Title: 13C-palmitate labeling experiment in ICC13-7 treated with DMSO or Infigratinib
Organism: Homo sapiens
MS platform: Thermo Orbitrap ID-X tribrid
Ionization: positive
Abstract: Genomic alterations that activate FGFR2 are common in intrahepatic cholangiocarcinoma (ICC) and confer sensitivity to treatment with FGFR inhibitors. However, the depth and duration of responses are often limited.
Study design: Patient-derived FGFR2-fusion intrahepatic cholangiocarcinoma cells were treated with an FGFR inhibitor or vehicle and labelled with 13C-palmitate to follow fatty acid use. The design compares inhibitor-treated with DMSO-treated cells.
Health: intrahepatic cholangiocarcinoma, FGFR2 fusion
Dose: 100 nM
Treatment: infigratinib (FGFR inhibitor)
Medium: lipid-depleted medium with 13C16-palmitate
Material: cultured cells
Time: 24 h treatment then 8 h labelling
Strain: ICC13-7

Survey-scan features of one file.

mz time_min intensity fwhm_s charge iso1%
432.170 11.09 2.5e4 19 1 18
412.106 11.09 2.4e4 29 1 44
411.103 11.09 2.3e4 19 - -
417.158 11.09 1.5e4 19 - -
411.111 11.09 1.3e4 19 - -
417.271 11.09 1.2e4 19 - -
434.150 11.09 9.4e3 34 - -
432.144 11.09 7.1e3 14 - -
420.190 11.09 5.8e3 39 - -
431.174 11.09 5.3e3 24 - -
438.155 11.09 4.5e3 51 - -
426.187 11.09 4.4e3 19 - -
434.247 11.09 4.1e3 42 - -
402.246 11.09 3.5e3 34 - -
438.271 11.09 3.5e3 34 - -
437.110 11.09 3.4e3 29 - -
432.226 11.09 3.4e3 44 - -
406.222 11.09 3.2e3 44 - -
400.144 11.09 2.5e3 39 - -
416.213 11.09 2.4e3 59 - -
419.225 11.09 2.3e3 44 - -
422.691 11.09 1.8e3 38 - -
436.175 11.17 6.2e5 19 1 16
404.195 11.17 6.4e4 49 1 17
405.134 11.17 5.0e4 39 1 44
439.101 11.17 2.3e4 19 - -
430.191 11.17 1.9e4 34 1 32
419.150 11.17 1.7e4 44 1 14
416.206 11.17 1.1e4 19 - -
423.205 11.17 9.9e3 49 - -
407.173 11.17 7.1e3 39 - -
400.244 11.17 6.4e3 34 - -
419.316 11.17 5.8e3 24 - -
429.113 11.17 4.6e3 49 - -
416.373 11.17 4.3e3 34 - -
403.180 11.17 3.6e3 34 - -
428.285 11.17 2.2e3 58 - -
413.190 11.17 2.0e3 24 - -
395.154 11.17 8.4e2 34 - -
417.209 11.25 7.0e4 19 - -
